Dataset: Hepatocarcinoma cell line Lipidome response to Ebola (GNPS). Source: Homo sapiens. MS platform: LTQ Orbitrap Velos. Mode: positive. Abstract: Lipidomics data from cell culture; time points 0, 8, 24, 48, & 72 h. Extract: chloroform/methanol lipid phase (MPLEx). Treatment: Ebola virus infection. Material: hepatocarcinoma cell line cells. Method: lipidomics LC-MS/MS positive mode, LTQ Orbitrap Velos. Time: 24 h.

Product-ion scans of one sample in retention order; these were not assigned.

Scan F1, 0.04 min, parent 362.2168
```text
95.109|5
111.128|8
113.066|17
115.118|9
123.167|7
157.074|11
181.165|6
215.200|5
232.270|9
271.089|4
299.200|4
311.227|5
317.169|5
327.235|6
343.418|4
344.386|34
345.226|100
```

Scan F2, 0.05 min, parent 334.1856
```text
95.017|8
97.125|30
99.078|15
101.078|24
109.104|18
111.129|20
113.054|23
115.101|16
131.126|10
149.151|10
157.063|17
167.136|19
169.153|27
171.198|27
183.082|10
299.218|18
316.220|50
317.136|100
```

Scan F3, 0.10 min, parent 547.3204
```text
237.146|20
245.136|9
270.229|8
357.216|8
361.214|9
415.253|11
417.169|46
427.031|15
443.356|9
449.088|17
459.299|10
471.378|10
487.294|19
489.247|14
503.355|9
512.248|23
529.254|100
530.330|38
```

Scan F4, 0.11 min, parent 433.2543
```text
99.094|6
123.087|8
211.059|5
227.156|7
247.032|7
301.296|6
303.224|6
313.198|8
329.247|7
345.177|10
373.281|12
375.300|12
387.341|9
389.378|7
397.337|11
398.203|12
415.306|73
416.271|100
```

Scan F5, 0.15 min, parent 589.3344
```text
195.191|13
325.233|12
327.125|19
399.288|16
401.238|12
443.265|14
459.277|49
469.265|17
491.004|23
501.481|21
513.500|18
515.343|19
529.246|24
531.289|13
545.302|11
554.493|17
571.304|100
572.392|32
```

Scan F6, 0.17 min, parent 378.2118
```text
85.117|14
95.038|14
97.060|40
99.063|48
101.083|20
110.991|21
113.070|29
115.104|47
123.109|24
137.090|26
141.138|32
142.023|14
157.041|52
248.185|43
320.157|13
343.262|16
360.186|66
361.171|100
```

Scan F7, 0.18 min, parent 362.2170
```text
97.032|16
99.029|21
101.039|14
111.058|8
113.074|19
115.067|9
123.102|10
141.176|10
157.033|16
215.086|4
232.182|11
271.236|5
287.191|5
299.086|4
317.221|6
327.153|10
344.335|34
345.169|100
```

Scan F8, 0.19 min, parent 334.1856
```text
99.127|31
101.126|25
113.149|32
115.125|42
127.062|14
141.100|10
149.188|28
157.084|20
167.141|15
169.189|37
171.195|24
204.189|17
243.200|13
267.112|10
271.267|23
299.150|12
316.262|60
317.272|100
```

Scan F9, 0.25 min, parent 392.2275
```text
97.042|25
99.086|25
109.033|10
111.051|10
113.061|27
115.032|16
123.167|10
141.004|9
149.139|10
153.050|8
156.999|28
262.162|11
329.146|16
332.233|10
357.178|46
373.362|10
374.243|62
375.139|100
```

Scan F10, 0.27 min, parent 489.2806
```text
123.107|10
251.241|13
255.190|9
283.164|9
297.019|9
359.236|18
369.190|22
391.144|14
401.226|21
412.293|10
429.319|9
431.192|9
443.192|16
453.301|10
454.202|18
471.254|100
472.315|93
480.824|61
```

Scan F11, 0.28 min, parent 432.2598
```text
157.087|5
163.156|6
275.187|9
313.256|11
321.084|7
335.162|7
345.323|8
359.229|6
369.280|6
370.351|5
373.281|9
375.343|13
387.268|9
397.361|10
398.331|17
414.440|7
415.341|71
416.257|100
```

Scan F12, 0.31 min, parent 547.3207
```text
285.194|10
311.299|22
357.240|10
359.322|13
417.242|59
427.339|18
449.210|16
459.375|15
471.403|11
473.360|12
487.292|19
489.159|23
501.515|9
503.369|11
511.416|10
512.425|25
529.179|100
530.322|49
```

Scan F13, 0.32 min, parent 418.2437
```text
97.095|7
213.169|8
255.173|6
271.181|6
291.179|9
299.126|9
321.047|10
331.402|9
345.165|8
359.180|22
361.328|6
363.150|7
373.256|18
375.222|11
383.223|17
384.285|24
401.229|100
402.226|67
```

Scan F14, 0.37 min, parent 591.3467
```text
303.326|13
401.241|17
403.266|12
417.317|13
461.368|49
471.312|18
477.342|15
493.133|24
501.439|14
503.337|17
515.434|13
517.363|14
531.369|30
533.487|24
547.311|16
556.482|16
573.328|100
574.440|36
```

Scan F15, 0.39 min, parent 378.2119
```text
97.054|44
99.127|77
101.126|28
111.131|30
115.045|43
123.107|27
125.125|11
137.109|13
139.138|18
141.044|34
155.159|17
157.176|51
231.179|15
248.124|43
342.306|13
343.296|17
360.306|100
361.228|85
```

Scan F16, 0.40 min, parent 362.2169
```text
97.117|11
99.079|19
101.051|10
111.148|7
113.083|21
115.107|7
123.133|4
141.108|5
157.063|10
215.213|4
232.185|6
299.179|5
302.246|4
316.937|5
327.247|5
344.420|29
345.185|100
```

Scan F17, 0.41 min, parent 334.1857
```text
99.125|29
101.067|45
109.117|19
113.096|29
115.132|35
125.108|12
141.109|16
149.098|15
157.114|25
165.021|14
167.133|22
169.200|33
171.083|31
204.087|14
271.258|16
298.986|28
316.147|65
317.231|100
```

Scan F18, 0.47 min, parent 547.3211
```text
237.273|8
303.114|10
311.355|19
405.263|11
417.269|48
427.294|22
449.258|23
459.292|20
473.322|9
487.355|23
488.738|8
489.444|19
501.401|9
503.341|9
511.555|11
512.360|26
529.244|100
530.366|55
```

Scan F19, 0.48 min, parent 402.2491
```text
197.141|13
255.086|8
271.194|11
275.277|7
283.149|20
291.208|8
305.014|16
315.156|11
329.266|11
343.204|14
345.310|7
357.336|19
359.215|9
361.411|9
367.311|8
368.415|17
385.289|100
386.247|84
```

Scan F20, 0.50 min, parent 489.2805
```text
123.112|8
345.211|11
359.304|17
369.198|15
391.193|10
401.263|8
417.279|8
429.289|8
431.332|14
433.208|8
443.485|11
445.174|9
453.421|8
454.273|18
470.375|15
471.303|100
472.296|63
480.936|43
```

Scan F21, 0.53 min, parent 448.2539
```text
97.103|18
99.045|22
109.011|14
113.003|17
115.038|24
123.007|18
125.113|10
141.112|14
157.099|20
169.081|31
187.064|11
204.183|12
318.273|37
371.262|14
381.265|10
413.255|34
430.445|42
431.222|100
```

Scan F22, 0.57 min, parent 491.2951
```text
111.061|25
113.112|23
115.096|16
123.109|39
137.164|15
139.118|17
141.081|16
157.075|28
169.090|13
215.182|17
248.212|13
362.301|68
432.228|43
456.547|15
457.347|36
473.387|19
474.329|100
475.239|96
```

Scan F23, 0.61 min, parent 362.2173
```text
95.093|4
97.090|18
99.020|19
109.133|5
111.104|7
112.995|12
115.103|10
123.108|7
137.112|5
157.163|10
181.104|6
215.155|6
232.157|6
295.290|5
302.173|6
327.130|12
344.373|17
345.173|100
```

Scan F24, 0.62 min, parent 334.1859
```text
78.934|11
97.088|32
101.110|54
111.112|15
113.124|44
115.112|30
123.095|11
139.071|14
149.052|21
157.129|35
167.110|18
169.106|41
171.090|27
257.113|23
289.111|12
299.195|17
316.269|91
317.139|100
```

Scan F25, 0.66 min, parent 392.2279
```text
97.052|17
99.088|32
109.073|12
113.040|26
115.143|11
123.130|18
127.121|9
157.058|25
169.062|12
262.205|10
315.189|10
332.279|12
334.169|9
341.250|11
356.320|10
357.190|27
374.176|72
375.184|100
```

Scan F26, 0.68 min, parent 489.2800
```text
123.030|9
209.096|7
253.158|8
283.210|8
359.264|20
369.179|17
390.997|24
401.367|23
429.212|12
431.218|13
443.369|18
445.271|12
453.345|16
454.277|12
471.197|100
472.304|79
480.799|66
483.057|8
```

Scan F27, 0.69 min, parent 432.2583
```text
99.091|5
113.078|7
275.272|5
303.239|8
313.172|6
335.038|5
344.953|5
356.290|4
359.254|7
373.229|9
375.229|12
387.309|7
389.290|6
397.329|7
398.288|8
414.317|6
415.249|58
416.210|100
```

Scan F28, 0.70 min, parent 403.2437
```text
123.134|8
165.033|7
216.856|7
255.165|12
271.104|13
283.151|36
305.096|9
315.207|10
329.194|20
343.203|16
357.203|21
358.317|10
359.183|10
361.187|10
367.245|20
384.226|17
385.220|100
386.204|67
```

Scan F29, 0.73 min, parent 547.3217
```text
237.213|16
311.271|19
329.271|15
415.192|17
416.679|17
417.311|78
427.214|36
449.182|30
459.267|26
487.414|25
489.302|35
501.342|19
503.452|21
511.335|21
512.325|55
528.690|33
529.333|100
530.297|62
```

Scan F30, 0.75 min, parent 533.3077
```text
211.135|16
403.248|45
413.298|16
433.265|15
435.199|20
439.292|14
445.269|26
457.322|18
473.392|43
475.298|38
489.242|23
497.595|15
498.349|33
515.244|100
516.302|65
521.994|42
524.790|93
527.663|21
```

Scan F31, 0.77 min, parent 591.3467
```text
255.200|15
401.244|23
459.315|17
461.295|58
471.297|18
477.234|15
493.016|24
503.344|22
515.480|18
517.370|23
531.323|38
533.256|34
547.016|15
556.384|15
572.622|21
573.344|100
574.325|53
591.352|44
```

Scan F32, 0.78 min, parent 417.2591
```text
123.115|12
211.166|7
269.224|7
297.136|16
319.095|12
329.254|29
343.193|9
354.183|6
357.259|16
359.292|9
371.373|12
372.268|13
373.150|7
381.276|15
382.222|14
389.265|7
399.233|94
400.258|100
```

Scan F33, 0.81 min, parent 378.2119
```text
95.123|23
97.043|41
99.024|81
101.111|33
111.076|40
113.020|64
115.151|42
123.161|29
141.083|37
142.090|20
157.144|45
159.072|18
231.088|20
248.131|54
318.343|20
343.244|24
360.184|89
361.210|100
```

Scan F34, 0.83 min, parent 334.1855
```text
101.084|30
109.078|23
111.115|19
113.106|27
115.062|19
127.154|7
149.042|12
153.121|8
157.067|18
167.133|8
171.127|22
204.204|13
274.242|12
288.298|8
289.310|7
299.278|24
316.281|73
317.259|100
```

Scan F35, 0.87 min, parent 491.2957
```text
109.116|13
111.138|21
113.095|20
123.138|27
139.163|13
141.130|14
157.184|28
362.245|74
404.293|13
415.311|15
429.394|15
432.369|46
447.272|12
456.280|11
457.338|42
473.430|12
474.481|100
475.290|90
```

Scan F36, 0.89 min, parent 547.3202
```text
123.125|13
245.243|12
303.251|11
311.296|13
403.239|11
417.299|60
427.333|19
449.073|24
459.382|22
471.360|13
473.284|12
487.429|16
489.326|26
503.346|15
512.380|24
515.312|11
529.151|100
530.309|68
```

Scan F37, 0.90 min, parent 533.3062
```text
157.063|14
331.148|12
347.310|15
403.217|35
413.140|20
435.144|15
445.254|22
457.318|12
459.277|15
471.285|12
473.196|33
475.326|25
487.472|17
498.290|41
515.246|100
516.218|73
524.830|80
533.302|37
```

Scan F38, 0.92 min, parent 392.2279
```text
97.113|15
99.114|20
101.119|9
113.116|31
115.019|9
123.160|11
127.069|11
149.070|9
157.107|24
168.965|10
171.148|9
262.229|9
329.335|15
341.141|12
357.237|39
373.458|14
374.260|68
375.228|100
```

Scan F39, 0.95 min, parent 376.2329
```text
99.068|30
111.058|7
113.137|12
115.091|8
123.144|5
125.135|5
141.159|7
155.143|5
157.068|38
169.107|8
246.152|5
299.179|8
301.159|5
313.293|6
325.283|7
341.214|31
358.309|28
359.230|100
```

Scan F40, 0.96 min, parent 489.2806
```text
268.926|11
357.129|16
359.190|31
369.212|39
385.295|11
391.152|20
401.249|12
412.262|11
413.307|11
415.145|12
429.139|17
431.196|14
443.306|20
454.293|24
470.469|12
471.263|100
472.294|84
480.794|73
```

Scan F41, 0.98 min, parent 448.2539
```text
97.090|16
99.043|17
109.023|11
113.073|15
115.071|22
123.046|20
141.075|11
157.031|17
169.097|37
187.182|14
204.140|12
301.140|13
318.171|34
371.215|10
381.290|10
413.199|32
430.447|41
431.200|100
```

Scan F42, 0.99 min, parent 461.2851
```text
255.145|9
269.135|10
329.209|20
331.264|8
341.110|22
361.237|9
363.016|27
373.370|10
384.307|9
387.158|11
401.257|23
403.151|12
405.310|13
415.391|9
426.291|17
443.183|100
444.215|94
461.284|24
```

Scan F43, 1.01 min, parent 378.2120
```text
95.041|26
97.102|28
99.021|77
101.038|25
113.076|41
115.067|53
123.074|33
141.122|41
142.125|29
157.082|45
159.148|18
231.135|28
248.161|36
317.347|14
318.191|17
343.217|32
360.187|100
361.201|85
```

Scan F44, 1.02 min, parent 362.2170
```text
95.127|6
97.123|15
99.109|18
101.102|15
111.008|9
113.118|14
115.132|9
123.135|8
137.164|7
141.147|5
157.180|14
215.202|6
271.082|6
295.070|5
317.320|5
327.220|10
344.181|19
345.237|100
```

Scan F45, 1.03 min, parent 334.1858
```text
97.134|36
99.058|14
101.038|29
109.109|13
111.045|16
113.063|15
115.046|28
123.144|11
149.056|10
157.105|27
167.189|13
169.163|29
171.114|30
204.073|12
298.228|10
299.272|22
316.178|67
317.153|100
```

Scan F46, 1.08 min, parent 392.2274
```text
97.081|23
99.030|21
101.125|12
111.072|14
113.045|32
115.025|23
123.106|11
126.999|12
141.067|15
149.033|12
156.985|33
262.243|12
329.244|18
332.204|12
356.319|12
357.160|24
374.318|74
375.151|100
```

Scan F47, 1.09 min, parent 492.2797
```text
111.091|27
113.090|29
115.107|17
123.049|42
141.087|19
157.150|26
213.154|12
248.219|23
287.310|13
362.259|79
415.288|13
425.342|16
432.381|34
434.329|15
457.139|53
473.436|18
474.419|81
475.227|100
```

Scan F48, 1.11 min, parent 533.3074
```text
263.135|13
343.290|19
403.224|52
413.217|19
435.169|21
445.259|23
456.388|11
459.369|13
473.167|30
475.226|21
487.215|13
497.506|20
498.289|25
514.391|14
515.344|100
516.288|56
521.536|12
524.813|62
```

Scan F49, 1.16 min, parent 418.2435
```text
97.065|100
99.044|68
109.101|55
113.059|71
123.081|76
137.094|70
171.118|51
270.196|47
310.051|50
319.154|47
331.168|45
352.953|51
374.285|50
390.993|55
397.196|54
```

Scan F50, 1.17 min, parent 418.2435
```text
265.257|9
275.231|8
287.204|7
289.279|7
299.232|10
321.220|7
331.207|7
342.232|7
355.853|7
357.277|7
359.272|19
361.292|18
373.249|11
374.295|7
375.222|11
383.431|17
401.301|100
402.326|50
```

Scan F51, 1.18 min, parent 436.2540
```text
97.093|24
99.122|47
109.148|12
111.136|14
113.085|35
123.049|20
157.120|38
181.192|10
215.243|11
306.277|12
373.326|13
376.256|18
377.403|16
390.244|10
401.274|31
417.437|25
418.337|100
419.288|83
```

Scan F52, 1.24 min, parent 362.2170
```text
97.072|21
101.059|10
111.064|5
113.113|15
115.113|11
123.154|10
139.081|5
141.017|7
153.167|4
157.091|11
171.159|6
215.199|6
232.071|14
295.333|8
302.176|5
327.251|9
344.271|22
345.138|100
```

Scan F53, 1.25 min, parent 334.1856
```text
99.109|9
113.093|24
115.091|25
125.066|7
131.155|8
141.052|11
143.167|9
149.124|20
155.190|9
157.137|20
167.045|19
169.135|30
171.083|23
274.192|12
288.264|7
299.238|19
316.206|57
317.241|100
```

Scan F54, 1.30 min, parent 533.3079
```text
195.151|13
343.291|21
403.174|39
413.148|24
419.300|13
435.258|23
443.256|13
445.264|21
457.358|12
473.239|36
475.343|22
497.467|15
498.379|35
514.704|16
515.346|100
516.330|64
521.858|21
524.976|94
```

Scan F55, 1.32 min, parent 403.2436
```text
197.157|11
255.296|12
271.279|10
283.203|21
289.211|7
299.243|8
305.053|14
315.224|8
326.291|11
329.140|15
343.223|22
358.282|9
359.376|8
367.288|13
368.317|15
375.446|8
385.357|100
386.231|84
```

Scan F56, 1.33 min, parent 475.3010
```text
99.135|6
111.061|5
113.048|13
123.116|9
125.126|5
157.126|8
171.106|5
181.100|7
215.226|6
232.086|5
329.310|5
346.188|16
399.171|14
416.371|5
441.318|21
457.489|5
458.433|19
459.292|100
```

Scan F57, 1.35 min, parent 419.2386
```text
99.056|7
111.106|5
122.926|6
138.999|8
275.136|8
299.236|6
305.196|8
345.250|5
359.197|14
361.208|9
363.054|6
373.370|7
375.222|12
377.291|7
383.201|14
384.184|10
401.204|100
402.274|52
```

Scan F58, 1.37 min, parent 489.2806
```text
285.089|10
359.248|15
369.221|22
385.282|13
391.123|16
401.281|12
412.346|7
413.296|9
415.290|8
429.349|12
431.310|14
443.356|9
445.304|9
453.056|14
454.453|19
471.218|100
472.325|58
480.819|66
```

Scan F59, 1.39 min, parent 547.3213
```text
123.123|12
273.052|11
311.309|20
343.192|12
357.088|12
417.146|58
427.235|33
448.954|40
459.243|23
471.343|13
487.261|27
489.258|26
503.404|24
511.381|18
512.377|33
528.740|19
529.389|100
530.264|75
```

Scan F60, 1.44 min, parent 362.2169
```text
99.028|30
101.129|10
109.109|4
111.068|9
113.084|20
115.142|8
122.982|16
141.097|8
153.111|6
157.094|12
171.146|6
215.038|5
232.200|11
302.131|7
304.175|5
327.224|13
344.270|23
345.148|100
```

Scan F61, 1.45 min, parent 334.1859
```text
97.132|45
99.091|14
101.138|27
109.144|23
111.149|12
113.070|16
115.068|25
131.007|11
149.035|12
157.115|33
167.106|20
169.133|28
171.163|35
204.236|10
274.243|9
299.229|14
316.213|70
317.171|100
```

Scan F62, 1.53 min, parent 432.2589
```text
113.098|5
189.221|6
305.136|6
313.242|11
320.984|8
333.187|7
335.174|11
345.270|8
351.119|5
373.158|22
375.272|11
382.275|7
387.325|13
388.244|6
397.391|7
398.298|9
415.366|97
416.282|100
```

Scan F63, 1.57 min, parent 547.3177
```text
123.113|18
285.169|15
311.202|30
343.220|19
403.193|15
417.286|61
427.186|32
449.082|27
459.148|24
473.310|13
487.363|19
489.444|17
503.222|20
511.384|20
512.320|33
528.682|41
529.391|100
530.236|78
```

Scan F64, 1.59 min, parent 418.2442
```text
123.107|5
287.192|6
289.325|5
299.148|6
321.103|5
331.180|8
342.215|6
357.343|6
359.215|17
361.329|12
363.241|10
373.280|9
377.203|6
383.328|14
384.273|15
391.158|8
401.298|100
402.220|46
```

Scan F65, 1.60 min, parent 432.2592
```text
97.038|4
99.054|6
113.090|9
123.056|4
157.110|5
302.145|7
381.273|4
397.280|10
414.387|12
415.179|100
```

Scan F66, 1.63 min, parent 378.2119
```text
95.111|24
97.129|53
99.111|67
113.038|54
115.043|35
123.153|41
141.073|34
142.092|27
155.126|21
157.054|53
171.200|25
231.121|21
248.199|71
315.171|17
342.249|20
343.213|24
360.365|100
361.177|95
```

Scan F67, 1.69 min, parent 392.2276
```text
97.036|18
99.093|27
101.125|12
111.082|16
113.059|34
114.982|22
123.141|17
149.111|9
155.134|11
157.032|32
262.208|11
329.295|9
332.291|17
341.220|16
356.357|15
357.236|40
374.322|65
375.177|100
```

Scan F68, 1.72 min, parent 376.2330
```text
99.060|30
113.114|12
115.120|7
123.137|8
141.118|6
157.101|46
169.095|10
171.137|6
229.025|6
246.195|5
299.246|6
313.172|7
316.231|5
341.146|41
358.378|27
359.176|100
```

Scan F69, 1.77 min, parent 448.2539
```text
97.127|16
99.121|23
111.104|10
113.040|17
115.133|17
123.144|19
125.070|9
137.162|9
141.166|13
157.034|17
169.137|22
204.170|10
318.181|38
371.202|18
385.076|11
413.204|41
430.500|37
431.266|100
```

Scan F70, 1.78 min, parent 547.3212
```text
303.254|12
311.370|25
357.296|13
415.229|14
417.309|58
427.289|26
449.195|33
459.268|21
471.305|16
473.313|15
487.154|26
489.383|28
503.265|14
512.268|26
515.469|12
528.755|40
529.439|100
530.347|60
```

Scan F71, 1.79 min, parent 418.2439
```text
97.064|63
99.044|87
109.101|91
123.080|94
139.112|60
149.022|50
156.200|50
176.111|63
177.136|82
198.053|56
203.847|60
228.118|52
327.813|57
358.292|50
395.921|57
401.267|100
402.109|52
```

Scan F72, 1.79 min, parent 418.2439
```text
99.115|7
123.150|7
193.103|6
213.137|7
221.111|9
299.135|7
317.196|6
321.130|9
331.243|10
359.291|19
361.233|13
363.139|6
373.301|16
375.247|6
383.269|16
384.226|13
401.224|100
402.161|60
```

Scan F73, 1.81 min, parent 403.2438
```text
123.117|9
137.141|9
183.043|9
255.218|16
271.203|10
283.157|18
325.386|9
329.258|18
339.329|10
343.294|15
345.341|13
357.253|14
358.295|15
367.358|18
368.342|15
375.412|11
385.317|100
386.301|67
```

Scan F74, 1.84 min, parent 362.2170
```text
93.080|7
97.133|20
99.041|32
101.037|11
111.131|13
113.070|17
115.087|10
123.126|9
157.116|17
181.136|7
232.233|9
295.203|6
302.244|7
316.322|5
327.237|7
343.274|7
344.275|25
345.159|100
```
